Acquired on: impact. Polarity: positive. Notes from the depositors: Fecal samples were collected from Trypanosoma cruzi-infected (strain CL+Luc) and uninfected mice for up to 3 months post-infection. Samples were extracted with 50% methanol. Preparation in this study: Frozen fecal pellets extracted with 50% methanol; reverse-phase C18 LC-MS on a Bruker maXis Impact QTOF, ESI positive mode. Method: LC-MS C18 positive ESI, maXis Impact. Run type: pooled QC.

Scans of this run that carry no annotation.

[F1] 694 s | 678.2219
674.9523;1000, 674.7029;893, 675.4459;521, 555.3607;479, 117.0947;408, 663.4567;399, 675.2037;348, 497.3229;283, 584.3829;277, 641.9304;277, 467.3054;259, 468.3012;256, 526.3497;256, 519.3293;241, 439.2806;229

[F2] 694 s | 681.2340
678.2047;1000, 678.4551;885, 677.9529;524, 678.7054;474, 678.9537;261, 679.4565;99, 679.2075;92, 678.1060;37, 678.8466;33, 678.6014;30, 677.4589;29, 677.6851;27, 666.9438;25, 663.9429;23, 678.5675;22

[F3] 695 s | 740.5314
721.1621;1000, 720.8296;724, 721.4982;581, 737.5051;581, 438.2946;314, 737.2442;310, 721.8254;274, 409.2694;271, 389.2489;234, 679.4648;230, 736.9858;217, 438.7930;215, 736.7502;208, 402.2697;204, 689.2062;191, 175.1348;189, 547.8807;189, 496.3259;187, 706.4816;185, 81.0345;183, 491.3218;173, 739.0148;173, 518.3509;166, 505.3384;164, 554.3708;160, 380.2544;158, 724.4871;158, 99.0854;156, 216.9239;154

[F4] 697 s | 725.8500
706.1508;1000, 706.4863;996, 706.8225;585, 707.1577;339, 722.4878;149, 707.4881;99, 722.2285;80, 722.1646;68, 722.7272;55, 722.9857;43, 711.4688;37, 525.8582;34, 711.2261;31, 496.3304;30, 438.2919;27, 409.2729;26, 525.3395;26, 707.8224;25, 380.2442;22, 226.9536;21, 621.4128;21, 721.8183;21, 706.9677;21, 724.2352;21, 705.9506;20

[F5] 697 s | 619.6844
617.4504;1000, 158.9674;481, 216.9268;377

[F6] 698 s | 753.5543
706.4849;1000, 706.1575;877, 750.9991;619, 453.2945;468, 751.4987;460, 750.7549;362, 750.5129;358, 447.2979;350, 706.8172;350, 424.2706;302, 621.4172;294, 751.2475;283, 737.0006;273, 482.8266;265, 389.2495;263, 737.5104;261, 737.2487;257, 750.1675;253, 496.3299;251, 467.3110;249, 707.1579;249, 482.3174;235, 99.0867;233, 563.3782;233, 598.4030;229, 583.3884;219, 505.3401;200, 409.2657;198

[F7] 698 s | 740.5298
736.9895;1000, 737.2424;867, 737.4881;676, 496.3279;564, 380.2488;404, 505.3302;386, 720.8228;368, 736.7332;368, 489.3239;358, 525.3464;333, 447.2924;329, 489.8294;317, 563.3735;313, 518.3461;310, 433.2798;306, 554.3687;285, 402.7645;283, 375.2393;269, 438.2869;262, 175.1361;256, 460.8051;253, 431.7845;249, 723.4845;247, 438.7861;244, 157.1252;242, 431.2721;238, 525.8523;238

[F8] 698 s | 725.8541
706.4863;1000, 706.1501;893, 706.8193;882, 707.1555;291, 722.4916;118, 707.4843;115, 447.2899;96, 722.2234;91, 467.3128;88, 722.7277;84, 496.3260;84, 711.4814;84, 438.2903;82, 707.8224;80, 409.2739;76, 723.4872;72, 722.1602;67, 505.3412;66, 157.1244;65, 313.2067;64, 711.7314;56, 722.9724;54, 496.8391;54, 389.2467;52, 554.3715;52, 583.8900;51, 525.3583;49, 679.4645;47, 723.2175;46, 157.1066;46

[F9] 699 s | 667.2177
663.9413;1000, 663.6900;922, 226.9521;697, 663.4534;573, 664.4200;554, 417.2606;449, 664.1897;393, 176.0647;360, 216.9268;345, 405.2477;311, 446.2805;300, 540.3535;296, 548.3606;288

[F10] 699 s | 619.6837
617.4763;1000, 617.4105;789, 226.9521;724, 216.9279;545, 617.3400;525

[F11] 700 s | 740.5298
737.4943;1000, 737.2423;893, 736.9864;838, 736.7374;615, 467.3087;443, 438.2886;422, 525.3508;394, 496.3314;367, 431.2829;351, 489.3230;348, 460.8043;287, 373.2417;281, 679.4584;276, 725.5029;274, 438.7903;271, 409.2655;258, 739.0106;250, 433.2774;246, 505.3275;242, 489.8245;241, 460.3047;222, 723.4826;222, 447.2951;221, 117.0938;220, 665.4440;218, 725.9905;208

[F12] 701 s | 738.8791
736.7417;1000, 736.9920;975, 736.4912;741, 737.2380;510, 447.2870;276, 518.3442;226, 402.2611;223, 467.3122;203, 409.2726;198, 438.2908;197, 735.8359;163, 736.0002;158, 547.3655;147, 389.2537;143, 679.4637;136, 117.0933;135, 496.3330;130, 621.4163;130, 431.2812;129, 433.2758;125, 460.7977;120, 612.4189;117, 723.4962;111, 737.0917;111, 736.2507;110, 736.8577;108, 237.1593;107

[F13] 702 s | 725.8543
706.4873;1000, 706.1518;993, 706.8193;539, 438.2887;484, 467.3120;473, 409.2666;374, 496.3285;338, 679.4597;321, 707.1549;314, 447.2946;295, 563.3777;294, 554.3746;288, 389.2512;286, 226.9540;283, 621.4192;277, 467.8119;267, 496.8336;264, 438.7868;262, 505.3328;253, 525.3529;247, 722.4789;243, 380.2475;237, 351.2266;223, 409.7702;213, 525.8541;196, 175.1382;192, 722.2320;190, 99.0846;189, 117.0948;189

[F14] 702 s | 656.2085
652.9357;1000, 652.6846;717, 226.9504;553, 653.4535;489, 653.1813;405, 652.4256;331, 177.1165;322, 654.4348;257, 133.0908;244, 446.2932;244

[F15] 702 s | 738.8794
736.7429;1000, 736.9878;952, 737.2449;590, 736.4891;529, 373.2432;295, 460.3070;222, 467.3100;213, 496.3338;212, 431.2766;211, 679.4542;191, 525.3558;175, 547.8702;172, 402.2571;172, 735.4987;171, 447.2948;160, 409.2681;144, 563.3792;133, 438.2888;132, 723.4816;124, 735.7503;124, 735.8297;123, 518.3438;118, 380.2496;116, 460.8085;111, 496.8316;107

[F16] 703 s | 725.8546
706.4811;1000, 438.2897;988, 380.2482;728, 706.1502;677, 447.2936;667, 496.3297;653, 525.3530;652, 467.3095;628, 679.4616;589, 175.1366;581, 389.2513;574, 505.3354;539, 313.2002;474, 554.3726;472, 409.2653;427, 621.4182;414, 706.8252;409, 496.8301;377, 525.8563;375, 117.0955;371, 583.3960;319

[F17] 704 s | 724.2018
438.2895;1000, 721.1613;843, 721.4891;819, 706.1471;794, 467.3110;772, 525.3538;768, 447.2967;621, 409.2668;586, 720.8320;561, 438.7891;557, 721.8359;552, 496.3331;513, 467.8133;458, 706.4819;442, 389.2523;424, 621.4152;408, 679.4552;408, 563.3727;396, 175.1360;394, 117.0920;391, 583.3930;382, 721.7158;310, 496.8299;301, 722.4789;301, 505.3306;297

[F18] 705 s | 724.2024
409.2684;1000, 467.3075;899, 438.2893;898, 496.3286;888, 721.1588;742, 505.3369;671, 525.3482;631, 389.2511;625, 679.4632;589, 721.4914;584, 380.2467;525, 409.7678;500, 447.2891;498, 525.8563;476, 467.8131;463, 117.0951;461, 621.4195;380, 563.3798;366, 722.4786;324, 371.2422;320, 720.8317;315

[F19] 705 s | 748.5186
725.8329;1000, 725.4971;892, 726.1658;598, 726.5002;319, 726.8362;167, 727.1729;59, 746.1647;39, 728.9920;29, 728.7355;26, 726.7616;23, 726.4170;23, 725.9874;23, 746.5017;21, 728.4873;20, 745.5175;20

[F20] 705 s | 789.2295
740.5018;1000, 725.8350;888, 740.1679;712, 726.1757;610, 725.4929;576, 741.1754;498, 740.8487;383, 787.0542;365, 786.5657;302, 482.8349;298, 563.3779;291, 496.3383;288, 726.5010;281, 680.4713;270

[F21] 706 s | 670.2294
667.1973;1000, 667.4467;663, 666.9450;443, 667.6968;351, 667.9503;270, 668.1989;69, 656.1902;62, 655.9430;37, 667.3397;34, 666.7133;32, 668.1243;29, 656.9459;29, 666.4484;29, 668.4523;28, 656.4304;26, 667.7816;22

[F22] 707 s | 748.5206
725.8332;1000, 725.4984;835, 726.1674;696, 726.5026;358, 726.8359;149, 745.1781;39, 745.4963;38, 727.1700;38, 745.8373;36, 746.1641;34, 744.8475;33, 729.0059;27, 725.3862;20

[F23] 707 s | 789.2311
725.8369;1000, 740.5100;889, 725.4912;546, 740.1825;507, 740.8380;382, 726.1774;374, 741.1802;291, 786.5519;288, 774.5329;273, 438.7981;229, 695.4585;229, 417.2734;221, 226.9540;216, 446.2883;213, 424.2798;210, 380.2474;208, 101.1003;197, 418.2649;197

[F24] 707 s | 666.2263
663.4265;1000, 226.9509;897, 467.3062;583, 389.2550;388, 525.3518;365, 664.4408;343, 663.6994;260, 613.4008;256

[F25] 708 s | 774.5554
725.4974;1000, 726.1661;957, 725.8353;750, 726.5070;481, 755.1860;315, 226.9507;210, 773.0004;198, 754.8538;187, 438.2861;166, 755.5400;139, 424.2707;135, 772.2769;128, 511.3376;127, 770.8657;119, 117.0963;111, 771.5378;103

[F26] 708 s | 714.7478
467.3098;1000, 438.2879;722, 409.2688;611, 496.3302;546, 554.3795;421, 447.2924;402, 117.0954;396, 380.2466;390, 525.3486;354, 389.2460;350, 554.8751;314, 313.1983;302, 621.4163;298, 467.8121;272, 371.2425;264, 175.1364;253, 233.1779;252, 505.3336;244, 342.2188;233, 496.8321;232, 351.2261;221, 525.8573;216, 679.4763;209, 157.1057;193, 409.7712;193, 711.4649;189, 244.1680;181, 438.7929;180, 81.0364;178, 553.3657;177, 612.4114;172, 563.3729;165, 99.0860;164, 603.4077;160, 661.4534;158, 186.1250;157

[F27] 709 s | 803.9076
725.4970;1000, 725.8339;736, 726.1655;512, 726.5062;356, 226.9530;259, 740.1746;221, 740.5070;208

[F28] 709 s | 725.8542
467.3097;1000, 447.2941;838, 525.3515;838, 438.2908;821, 496.3288;788, 409.2697;785, 389.2538;583, 380.2460;543, 679.4571;518, 554.3751;514, 467.8134;422, 351.2271;413

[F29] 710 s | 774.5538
725.8393;1000, 725.4949;917, 726.1656;690, 726.5040;407, 726.8339;257, 226.9543;193, 754.8543;176, 525.3502;163, 467.3151;146, 755.1777;137, 714.7220;119, 772.5178;119

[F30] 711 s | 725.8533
467.3101;1000, 525.3542;942, 438.2910;935, 380.2469;928, 447.2902;897, 496.3288;863, 409.2669;746, 505.3368;740, 679.4570;660, 389.2531;645, 621.4174;615, 467.8098;564, 409.7693;563, 438.7919;513, 583.3883;482, 525.8517;455, 496.8336;450, 554.3712;416, 563.3722;412

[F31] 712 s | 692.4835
689.2130;1000, 689.4594;910, 689.7081;813, 688.9604;771, 678.2089;291, 678.4394;273, 689.9623;212, 690.0120;210, 577.3875;205, 690.4556;199

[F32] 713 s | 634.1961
226.9568;1000, 158.9690;867, 554.3549;482, 631.4321;467, 90.9821;451, 630.6649;410, 632.4368;410

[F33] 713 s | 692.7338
689.2118;1000, 689.7135;912, 689.4737;691, 678.2167;464, 226.9538;368, 656.4363;245, 688.9728;229, 151.0859;219, 216.9266;213, 497.3167;211, 526.8361;208, 656.1768;205

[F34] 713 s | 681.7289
678.2033;1000, 678.4555;667, 679.4646;431, 678.7025;405, 666.9459;275, 667.2007;215, 677.9670;209, 667.4512;179, 667.6976;156, 678.9559;108, 645.4335;98, 679.2134;95

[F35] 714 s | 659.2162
656.1908;1000, 656.4397;783, 655.9398;566, 656.6926;465, 656.9416;207, 657.1896;65, 645.1822;33, 656.3438;29, 644.9315;23, 657.4560;22, 645.6850;21, 645.4387;20

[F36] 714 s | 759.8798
740.5127;1000, 740.8442;574, 740.1777;537, 226.9568;331, 447.2995;310, 132.1061;287, 737.5092;262, 741.5060;252, 389.2541;248, 438.2863;239, 420.8903;220, 758.2521;215, 496.3364;206, 741.1857;204, 518.3378;197, 679.4630;194, 216.9226;181, 714.9590;176, 725.5085;176

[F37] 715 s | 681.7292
678.4534;1000, 678.2075;905, 678.6992;480, 679.2180;318, 679.4563;295, 677.9481;244, 678.9627;237, 667.4420;201, 226.9530;146, 642.4236;141, 216.9257;136, 158.9630;128

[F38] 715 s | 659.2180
656.1916;1000, 656.4418;794, 655.9413;519, 656.6924;453, 656.9416;266, 657.1987;75, 645.1841;55, 644.9307;46, 657.4367;33, 90.9809;23, 656.5933;23, 226.9560;21, 656.7976;20

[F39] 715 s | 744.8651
725.8336;1000, 725.4974;853, 726.1678;594, 726.5042;361, 741.1782;247, 741.5115;115, 726.8395;101, 740.8403;78, 725.7407;59, 496.3326;52, 725.4127;52, 743.2593;52, 725.9865;41, 226.9554;38, 728.4861;34, 380.7481;34, 727.1689;29, 703.4647;28, 741.8416;26, 554.8690;24, 466.3003;24, 726.3300;23, 728.7555;23, 351.2291;21

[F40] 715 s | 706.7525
703.9720;1000, 703.7213;960, 704.2230;534, 703.4704;461, 704.4750;245, 692.7112;144, 692.9618;113, 704.7314;110, 703.2431;101, 704.9788;75, 692.4613;68, 703.8953;42, 226.9529;41, 693.4659;36, 693.2239;35, 702.7307;26
